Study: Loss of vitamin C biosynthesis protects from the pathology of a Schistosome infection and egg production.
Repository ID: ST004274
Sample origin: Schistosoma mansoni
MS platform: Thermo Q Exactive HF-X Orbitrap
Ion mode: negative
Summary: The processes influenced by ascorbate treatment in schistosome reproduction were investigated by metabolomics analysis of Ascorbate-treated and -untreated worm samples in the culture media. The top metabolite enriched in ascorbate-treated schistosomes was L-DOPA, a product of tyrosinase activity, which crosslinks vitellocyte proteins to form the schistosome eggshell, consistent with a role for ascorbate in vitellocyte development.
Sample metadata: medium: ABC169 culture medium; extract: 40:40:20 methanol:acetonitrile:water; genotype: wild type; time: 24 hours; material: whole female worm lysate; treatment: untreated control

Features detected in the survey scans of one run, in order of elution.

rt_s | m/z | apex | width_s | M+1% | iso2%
67 | 332.676 | 2.8e6 | 11 | - | -
67 | 275.169 | 2.8e6 | 8 | - | -
67 | 365.342 | 2.7e6 | 6 | - | -
67 | 281.122 | 2.6e6 | 6 | - | -
67 | 341.179 | 2.3e6 | 6 | - | -
67 | 250.153 | 2.2e6 | 11 | - | -
67 | 77.793 | 1.7e6 | 8 | - | -
67 | 218.986 | 1.5e6 | 9 | - | -
67 | 134.047 | 1.5e6 | 7 | - | -
68 | 294.183 | 2.9e6 | 5 | - | -
68 | 327.164 | 2.7e6 | 6 | - | -
68 | 341.306 | 2.7e6 | 6 | - | -
68 | 504.177 | 2.6e6 | 9 | - | -
68 | 373.045 | 2.5e6 | 8 | - | -
68 | 312.299 | 2.5e6 | 11 | - | -
68 | 409.405 | 2.5e6 | 10 | - | -
68 | 96.960 | 2.2e6 | 10 | - | -
68 | 367.285 | 2.2e6 | 8 | - | -
68 | 461.182 | 2.1e6 | 14 | - | -
68 | 327.291 | 2.0e6 | 9 | - | -
68 | 395.247 | 1.8e6 | 10 | - | -
68 | 300.492 | 1.7e6 | 14 | - | -
68 | 327.254 | 1.6e6 | 15 | - | -
68 | 353.306 | 1.6e6 | 9 | - | -
68 | 335.190 | 1.5e6 | 6 | - | -
68 | 77.876 | 1.4e6 | 7 | - | -
68 | 79.957 | 1.3e6 | 5 | - | -
68 | 77.819 | 1.2e6 | 10 | - | -
69 | 309.170 | 2.7e6 | 10 | - | -
69 | 139.040 | 2.7e6 | 7 | - | -
69 | 291.160 | 2.3e6 | 9 | - | -
69 | 722.513 | 2.3e6 | 10 | - | -
69 | 319.228 | 2.2e6 | 7 | - | -
69 | 111.081 | 1.8e6 | 15 | - | -
69 | 313.275 | 1.7e6 | 9 | - | -
69 | 240.059 | 1.7e6 | 11 | - | -
69 | 77.830 | 1.5e6 | 11 | - | -
69 | 77.887 | 1.5e6 | 14 | - | -
69 | 197.028 | 1.4e6 | 10 | - | -
69 | 395.389 | 1.3e6 | 7 | - | -
69 | 81.297 | 1.1e6 | 10 | - | -
70 | 326.315 | 2.9e6 | 12 | - | -
70 | 766.539 | 2.1e6 | 15 | - | -
70 | 341.270 | 1.8e6 | 15 | - | -
70 | 77.831 | 1.4e6 | 8 | - | -
70 | 237.223 | 1.2e6 | 10 | - | -
71 | 325.292 | 2.8e6 | 10 | - | -
71 | 251.129 | 2.5e6 | 12 | - | -
71 | 285.244 | 2.1e6 | 11 | - | -
71 | 253.181 | 2.1e6 | 10 | - | -
71 | 283.155 | 1.7e6 | 15 | - | -
71 | 193.087 | 1.5e6 | 11 | - | -
72 | 239.165 | 3.3e6 | 11 | - | -
72 | 397.307 | 3.1e6 | 8 | - | -
72 | 255.214 | 3.0e6 | 5 | - | -
72 | 235.134 | 2.9e6 | 11 | - | -
72 | 267.160 | 2.0e6 | 10 | - | -
72 | 153.128 | 1.9e6 | 7 | - | -
72 | 403.195 | 1.6e6 | 10 | - | -
73 | 181.160 | 2.9e6 | 7 | - | -
73 | 318.158 | 2.8e6 | 11 | - | -
73 | 276.112 | 1.8e6 | 11 | - | -
73 | 283.119 | 1.8e6 | 14 | - | -
73 | 167.038 | 1.7e6 | 8 | - | -
73 | 299.223 | 1.6e6 | 15 | - | -
73 | 407.389 | 1.4e6 | 11 | - | -
73 | 251.165 | 1.4e6 | 10 | - | -
73 | 205.214 | 1.4e6 | 8 | - | -
74 | 861.550 | 2.9e6 | 6 | - | -
74 | 255.124 | 2.6e6 | 11 | - | -
74 | 269.176 | 2.4e6 | 8 | - | -
74 | 166.040 | 2.4e6 | 7 | - | -
74 | 311.151 | 2.3e6 | 9 | - | -
74 | 225.113 | 2.3e6 | 12 | - | -
74 | 482.294 | 2.0e6 | 8 | - | -
74 | 237.150 | 2.0e6 | 11 | - | -
74 | 317.251 | 2.0e6 | 9 | - | -
74 | 285.171 | 2.0e6 | 8 | - | -
74 | 909.549 | 1.8e6 | 5 | - | -
74 | 245.140 | 1.8e6 | 9 | - | -
74 | 239.093 | 1.7e6 | 7 | - | -
74 | 868.608 | 1.1e6 | 17 | - | -
76 | 315.254 | 3.2e6 | 12 | - | -
76 | 257.139 | 3.2e6 | 7 | - | -
76 | 834.528 | 3.0e6 | 9 | - | -
76 | 835.533 | 2.6e6 | 8 | - | -
76 | 87.009 | 2.3e6 | 9 | - | -
76 | 259.155 | 2.3e6 | 10 | - | -
76 | 287.186 | 2.0e6 | 6 | - | -
76 | 265.181 | 1.8e6 | 8 | - | -
76 | 265.108 | 1.7e6 | 5 | - | -
76 | 742.466 | 1.7e6 | 5 | - | -
76 | 317.161 | 1.5e6 | 6 | - | -
76 | 205.105 | 1.3e6 | 10 | - | -
76 | 165.092 | 1.3e6 | 8 | - | -
76 | 167.108 | 9.2e5 | 8 | - | -
77 | 271.192 | 2.5e6 | 10 | - | -
77 | 125.097 | 2.5e6 | 10 | - | -
77 | 179.071 | 2.2e6 | 7 | - | -
77 | 287.223 | 2.1e6 | 9 | - | -
77 | 299.187 | 1.9e6 | 8 | - | -
77 | 217.144 | 1.9e6 | 6 | - | -
77 | 237.113 | 1.8e6 | 8 | - | -
77 | 417.155 | 1.6e6 | 10 | - | -
77 | 833.518 | 1.6e6 | 6 | - | -
77 | 271.119 | 1.4e6 | 8 | - | -
77 | 329.233 | 1.3e6 | 8 | - | -
77 | 818.592 | 1.3e6 | 10 | - | -
78 | 183.103 | 2.6e6 | 11 | - | -
78 | 229.108 | 2.5e6 | 5 | - | -
78 | 167.071 | 2.3e6 | 10 | - | -
78 | 200.093 | 2.1e6 | 3 | - | -
78 | 191.108 | 2.0e6 | 10 | - | -
78 | 194.082 | 1.9e6 | 6 | - | -
78 | 259.119 | 1.9e6 | 5 | - | -
78 | 201.077 | 1.8e6 | 5 | - | -
78 | 97.066 | 1.8e6 | 12 | - | -
78 | 258.145 | 1.7e6 | 6 | - | -
78 | 257.176 | 1.5e6 | 12 | - | -
78 | 139.076 | 1.4e6 | 8 | - | -
79 | 229.156 | 2.6e6 | 3 | - | -
79 | 153.092 | 2.3e6 | 5 | - | -
79 | 153.056 | 2.1e6 | 7 | - | -
79 | 159.066 | 2.0e6 | 5 | - | -
79 | 227.140 | 1.9e6 | 3 | - | -
79 | 409.236 | 1.9e6 | 5 | - | -
79 | 315.182 | 1.8e6 | 3 | - | -
79 | 161.082 | 1.7e6 | 3 | - | -
79 | 431.211 | 1.2e6 | 3 | - | -
79 | 197.082 | 1.2e6 | 8 | - | -
79 | 261.134 | 1.1e6 | 3 | - | -
79 | 584.357 | 1.0e6 | 5 | - | -
79 | 508.304 | 9.8e5 | 5 | - | -
80 | 135.074 | 2.6e6 | 5 | - | -
80 | 217.119 | 1.6e6 | 10 | - | -
80 | 437.267 | 1.4e6 | 6 | - | -
80 | 143.035 | 1.1e6 | 15 | - | -
80 | 107.050 | 8.6e5 | 25 | - | -
80 | 135.041 | 6.9e5 | 9 | - | -
80 | 417.322 | 6.5e5 | 9 | - | -
80 | 98.025 | 6.5e5 | 44 | - | -
81 | 102.056 | 1.1e6 | 9 | - | -
81 | 113.024 | 1.1e6 | 7 | - | -
81 | 217.062 | 4.8e5 | 15 | - | -
81 | 204.124 | 4.6e5 | 5 | - | -
81 | 696.315 | 3.5e5 | 14 | - | -
82 | 179.056 | 8.4e5 | 31 | - | -
82 | 126.995 | 3.5e5 | 18 | - | -
82 | 116.035 | 3.0e5 | 54 | - | -
83 | 169.098 | 1.4e6 | 10 | - | -
83 | 135.075 | 1.2e6 | 14 | - | -
83 | 220.106 | 3.1e5 | 7 | - | -
83 | 331.264 | 3.0e5 | 9 | - | -
83 | 295.228 | 2.8e5 | 8 | - | -
83 | 297.047 | 2.5e5 | 25 | - | -
83 | 112.040 | 2.5e5 | 27 | - | -
83 | 123.056 | 2.3e5 | 16 | - | -
83 | 511.473 | 2.0e5 | 6 | - | -
85 | 101.024 | 3.1e6 | 26 | - | -
85 | 135.016 | 2.4e6 | 10 | - | -
85 | 88.040 | 1.5e6 | 33 | - | -
85 | 134.047 | 9.8e5 | 26 | - | -
85 | 122.024 | 4.7e5 | 8 | - | -
85 | 135.054 | 4.4e5 | 14 | - | -
85 | 137.052 | 4.3e5 | 17 | - | -
85 | 310.283 | 3.5e5 | 9 | - | -
85 | 816.575 | 2.6e5 | 15 | - | -
85 | 374.245 | 2.5e5 | 16 | - | -
85 | 409.405 | 2.2e5 | 6 | - | -
85 | 790.560 | 2.2e5 | 8 | - | -
85 | 110.025 | 2.0e5 | 19 | - | -
85 | 70.818 | 1.9e5 | 22 | - | -
85 | 220.083 | 1.8e5 | 17 | - | -
85 | 284.179 | 1.7e5 | 20 | - | -
86 | 869.611 | 5.6e5 | 14 | - | -
86 | 180.067 | 5.6e5 | 14 | - | -
86 | 864.576 | 5.0e5 | 16 | - | -
86 | 819.595 | 4.4e5 | 11 | - | -
86 | 74.025 | 4.2e5 | 30 | - | -
86 | 217.048 | 3.7e5 | 9 | - | -
86 | 504.177 | 3.3e5 | 8 | - | -
86 | 205.123 | 2.7e5 | 8 | - | -
86 | 159.030 | 2.7e5 | 16 | - | -
86 | 326.315 | 2.2e5 | 15 | - | -
87 | 146.025 | 1.7e6 | 29 | 7 | -
87 | 341.196 | 2.6e5 | 11 | - | -
87 | 156.067 | 2.1e5 | 25 | - | -
87 | 283.228 | 1.9e5 | 18 | - | -
87 | 184.061 | 1.9e5 | 20 | - | -
88 | 114.056 | 1.3e6 | 41 | - | -
88 | 178.051 | 5.9e5 | 19 | - | -
88 | 166.023 | 3.8e5 | 11 | - | -
88 | 308.116 | 2.2e5 | 10 | - | -
88 | 247.119 | 1.6e5 | 6 | - | -
88 | 131.037 | 1.6e5 | 8 | - | -
89 | 255.159 | 1.2e6 | 12 | - | -
89 | 283.178 | 5.2e5 | 17 | - | -
89 | 254.080 | 2.8e5 | 8 | - | -
89 | 217.003 | 2.7e5 | 11 | - | -
89 | 256.314 | 2.2e5 | 11 | - | -
90 | 89.024 | 2.5e6 | 84 | - | -
90 | 161.045 | 4.4e5 | 32 | - | -
90 | 229.135 | 2.5e5 | 20 | - | -
90 | 108.045 | 2.4e5 | 11 | - | -
90 | 322.077 | 1.8e5 | 7 | - | -
90 | 421.155 | 1.6e5 | 14 | - | -
90 | 810.529 | 1.2e5 | 11 | - | -
91 | 162.020 | 3.5e5 | 36 | - | -
91 | 326.111 | 2.3e5 | 16 | - | -
91 | 105.019 | 2.2e5 | 16 | - | -
93 | 283.355 | 4.8e5 | 26 | - | -
93 | 105.960 | 3.7e5 | 15 | - | -
94 | 102.020 | 3.0e5 | 22 | - | -
94 | 203.104 | 1.8e5 | 10 | - | -
94 | 181.009 | 1.7e5 | 7 | - | -
94 | 147.030 | 1.6e5 | 23 | - | -
94 | 193.052 | 1.4e5 | 7 | - | -
94 | 151.051 | 1.3e5 | 16 | - | -
94 | 722.513 | 1.3e5 | 12 | - | -
95 | 255.241 | 1.0e6 | 15 | - | -
95 | 283.273 | 4.7e5 | 18 | - | -
95 | 119.037 | 3.6e5 | 25 | - | -
95 | 130.051 | 2.6e5 | 28 | - | -
95 | 214.189 | 2.2e5 | 18 | - | -
96 | 142.051 | 4.5e5 | 35 | - | -
96 | 79.957 | 3.2e5 | 9 | - | -
96 | 255.257 | 3.2e5 | 12 | - | -
96 | 194.046 | 2.1e5 | 25 | - | -
96 | 201.024 | 1.6e5 | 11 | - | -
96 | 158.082 | 1.5e5 | 16 | - | -
96 | 182.046 | 1.3e5 | 17 | - | -
97 | 209.155 | 6.8e5 | 11 | - | -
97 | 114.020 | 3.0e5 | 28 | - | -
97 | 255.247 | 1.8e5 | 9 | - | -
98 | 283.256 | 7.8e5 | 16 | - | -
98 | 283.277 | 2.5e5 | 7 | - | -
98 | 205.123 | 1.8e5 | 12 | - | -
98 | 421.224 | 1.7e5 | 22 | - | -
98 | 255.250 | 1.5e5 | 6 | - | -
98 | 238.109 | 1.3e5 | 9 | - | -
98 | 239.093 | 1.1e5 | 7 | - | -
99 | 208.062 | 1.6e5 | 15 | - | -
100 | 255.206 | 1.1e5 | 11 | - | -
102 | 221.801 | 2.1e5 | 11 | - | -
102 | 134.866 | 2.0e5 | 19 | - | -
102 | 223.798 | 1.7e5 | 8 | - | -
102 | 204.124 | 1.4e5 | 7 | - | -
102 | 195.103 | 1.3e5 | 8 | - | -
103 | 214.833 | 2.4e5 | 12 | - | -
103 | 284.259 | 1.0e5 | 7 | - | -
104 | 138.020 | 4.2e5 | 30 | - | -
104 | 212.835 | 3.1e5 | 11 | - | -
104 | 170.833 | 1.9e5 | 11 | - | -
104 | 329.249 | 1.4e5 | 15 | - | -
104 | 421.942 | 1.4e5 | 10 | - | -
104 | 176.039 | 1.3e5 | 12 | - | -
105 | 113.024 | 1.0e6 | 28 | - | -
105 | 239.033 | 8.7e5 | 50 | - | -
105 | 91.055 | 1.9e5 | 36 | - | -
105 | 158.989 | 1.3e5 | 11 | - | -
105 | 220.147 | 1.0e5 | 15 | - | -
106 | 385.975 | 3.8e5 | 47 | - | -
106 | 308.116 | 1.3e5 | 7 | - | -
106 | 201.026 | 1.3e5 | 10 | - | -
107 | 132.868 | 7.4e5 | 27 | - | -
107 | 255.242 | 6.6e5 | 24 | - | -
107 | 83.025 | 3.3e5 | 6 | - | -
107 | 112.052 | 3.2e5 | 48 | - | -
107 | 134.865 | 3.2e5 | 34 | - | -
107 | 136.863 | 2.2e5 | 19 | - | -
107 | 146.908 | 1.3e5 | 8 | - | -
107 | 172.061 | 1.3e5 | 16 | - | -
108 | 171.012 | 2.9e6 | 28 | - | -
108 | 167.837 | 1.4e6 | 8 | - | -
108 | 207.051 | 3.0e5 | 31 | - | -
108 | 123.045 | 1.7e5 | 15 | - | -
108 | 459.327 | 1.2e5 | 12 | - | -
110 | 169.834 | 1.2e6 | 7 | - | -
110 | 171.832 | 4.2e5 | 8 | - | -
111 | 87.060 | 1.2e5 | 9 | - | -
112 | 160.869 | 2.5e5 | 22 | - | -
113 | 96.970 | 5.7e5 | 10 | - | -
113 | 96.977 | 3.0e5 | 6 | - | -
113 | 162.866 | 3.0e5 | 11 | - | -
113 | 173.957 | 2.4e5 | 17 | - | -
113 | 78.959 | 1.7e5 | 9 | - | -
113 | 868.570 | 1.6e5 | 15 | - | -
113 | 128.062 | 1.2e5 | 16 | - | -
114 | 233.104 | 4.8e5 | 28 | - | -
114 | 885.549 | 4.3e5 | 11 | - | -
114 | 79.957 | 4.3e5 | 14 | - | -
114 | 199.038 | 3.7e5 | 12 | - | -
114 | 163.062 | 3.0e5 | 11 | - | -
114 | 212.060 | 2.5e5 | 31 | - | -
114 | 203.104 | 2.4e5 | 28 | - | -
114 | 323.169 | 2.2e5 | 20 | - | -
114 | 123.012 | 2.1e5 | 8 | - | -
114 | 110.993 | 2.1e5 | 12 | - | -
114 | 820.571 | 1.7e5 | 14 | - | -
114 | 137.035 | 1.7e5 | 15 | - | -
114 | 179.011 | 1.6e5 | 15 | - | -
114 | 305.249 | 1.5e5 | 11 | - | -
114 | 164.035 | 1.4e5 | 30 | - | -
115 | 172.958 | 2.4e6 | 17 | - | -
115 | 76.970 | 2.3e6 | 18 | - | -
115 | 248.080 | 2.0e6 | 34 | - | -
115 | 185.028 | 1.5e6 | 19 | - | -
115 | 149.001 | 1.3e6 | 23 | - | -
115 | 599.320 | 1.2e6 | 23 | 30 | -
115 | 337.236 | 1.2e6 | 29 | - | -
115 | 95.980 | 1.0e6 | 16 | - | -
115 | 154.947 | 7.2e5 | 16 | - | -
115 | 283.255 | 6.9e5 | 33 | - | -
115 | 255.241 | 6.7e5 | 18 | - | -
115 | 75.009 | 5.5e5 | 48 | - | -
115 | 365.267 | 5.3e5 | 35 | - | -
115 | 122.025 | 4.9e5 | 42 | - | -
115 | 160.061 | 4.8e5 | 25 | - | -
115 | 186.973 | 4.6e5 | 9 | - | -
115 | 116.072 | 4.2e5 | 27 | - | -
115 | 283.273 | 3.7e5 | 28 | - | -
115 | 90.986 | 3.2e5 | 8 | - | -
115 | 259.120 | 3.1e5 | 18 | - | -
115 | 203.002 | 2.8e5 | 25 | - | -
115 | 109.996 | 2.6e5 | 15 | - | -
115 | 170.997 | 2.5e5 | 34 | - | -
115 | 385.179 | 2.5e5 | 26 | - | -
115 | 246.024 | 2.4e5 | 26 | - | -
115 | 196.025 | 2.2e5 | 22 | - | -
115 | 843.558 | 2.2e5 | 10 | - | -
115 | 234.981 | 2.2e5 | 27 | - | -
115 | 893.610 | 2.2e5 | 45 | - | -
115 | 355.168 | 2.1e5 | 14 | - | -
115 | 144.992 | 2.0e5 | 24 | - | -
115 | 138.987 | 2.0e5 | 19 | - | -
115 | 214.988 | 1.6e5 | 22 | - | -
115 | 179.035 | 1.6e5 | 11 | - | -
115 | 810.529 | 1.6e5 | 5 | - | -
115 | 157.006 | 1.5e5 | 12 | - | -
115 | 373.045 | 1.4e5 | 14 | - | -
115 | 116.972 | 1.3e5 | 19 | - | -
115 | 341.206 | 1.2e5 | 9 | - | -
115 | 135.975 | 1.1e5 | 8 | - | -
115 | 870.614 | 1.0e5 | 8 | - | -
116 | 270.102 | 2.2e6 | 41 | - | -
116 | 237.091 | 9.5e5 | 28 | - | -
116 | 149.024 | 6.7e5 | 33 | - | -
116 | 156.001 | 6.6e5 | 47 | - | -
116 | 178.072 | 3.5e5 | 11 | - | -
116 | 196.065 | 3.0e5 | 11 | - | -
116 | 109.942 | 2.5e5 | 34 | - | -
116 | 256.161 | 2.3e5 | 43 | - | -
116 | 870.586 | 2.2e5 | 20 | - | -
116 | 204.030 | 2.1e5 | 25 | - | -
116 | 790.560 | 2.1e5 | 49 | - | -
116 | 232.979 | 2.1e5 | 8 | - | -
116 | 175.038 | 1.9e5 | 15 | - | -
116 | 258.146 | 1.6e5 | 10 | - | -
116 | 161.082 | 1.3e5 | 9 | - | -
116 | 115.004 | 1.2e5 | 10 | - | -
116 | 255.266 | 1.0e5 | 9 | - | -
117 | 299.026 | 3.2e5 | 23 | - | -
117 | 313.239 | 1.6e5 | 27 | - | -
119 | 169.017 | 4.6e5 | 31 | - | -
119 | 176.984 | 3.3e5 | 27 | - | -
119 | 136.948 | 2.8e5 | 40 | - | -
120 | 255.227 | 1.5e6 | 6 | - | -
120 | 436.283 | 1.7e5 | 14 | - | -
121 | 317.250 | 6.4e5 | 51 | - | -
121 | 372.312 | 4.8e5 | 26 | - | -
121 | 413.267 | 3.6e5 | 27 | - | -
121 | 842.555 | 2.4e5 | 23 | - | -
121 | 255.206 | 2.2e5 | 15 | - | -
121 | 135.056 | 2.1e5 | 30 | - | -
121 | 174.955 | 1.8e5 | 11 | - | -
121 | 214.189 | 1.8e5 | 5 | - | -
121 | 561.486 | 1.2e5 | 11 | - | -
122 | 351.221 | 1.9e6 | 45 | - | -
122 | 255.242 | 7.3e5 | 6 | - | -
122 | 155.004 | 6.3e5 | 45 | - | -
122 | 130.087 | 4.6e5 | 68 | - | -
122 | 139.938 | 4.2e5 | 40 | - | -
122 | 355.045 | 2.2e5 | 40 | - | -
122 | 441.298 | 2.1e5 | 20 | - | -
122 | 138.941 | 2.1e5 | 29 | - | -
122 | 232.925 | 2.0e5 | 14 | - | -
122 | 159.103 | 1.6e5 | 11 | - | -
122 | 147.030 | 1.6e5 | 7 | - | -
122 | 417.155 | 1.5e5 | 12 | - | -
123 | 340.203 | 1.5e6 | 51 | - | -
123 | 244.965 | 2.2e5 | 28 | - | -
123 | 309.153 | 1.7e5 | 11 | - | -
123 | 257.212 | 1.6e5 | 36 | - | -
123 | 353.216 | 1.5e5 | 31 | - | -
124 | 176.093 | 1.6e6 | 53 | - | -
124 | 241.072 | 5.4e5 | 16 | - | -
124 | 88.004 | 4.6e5 | 61 | - | -
124 | 167.020 | 4.4e5 | 20 | - | -
124 | 892.606 | 3.5e5 | 10 | - | -
124 | 504.177 | 3.5e5 | 18 | - | -
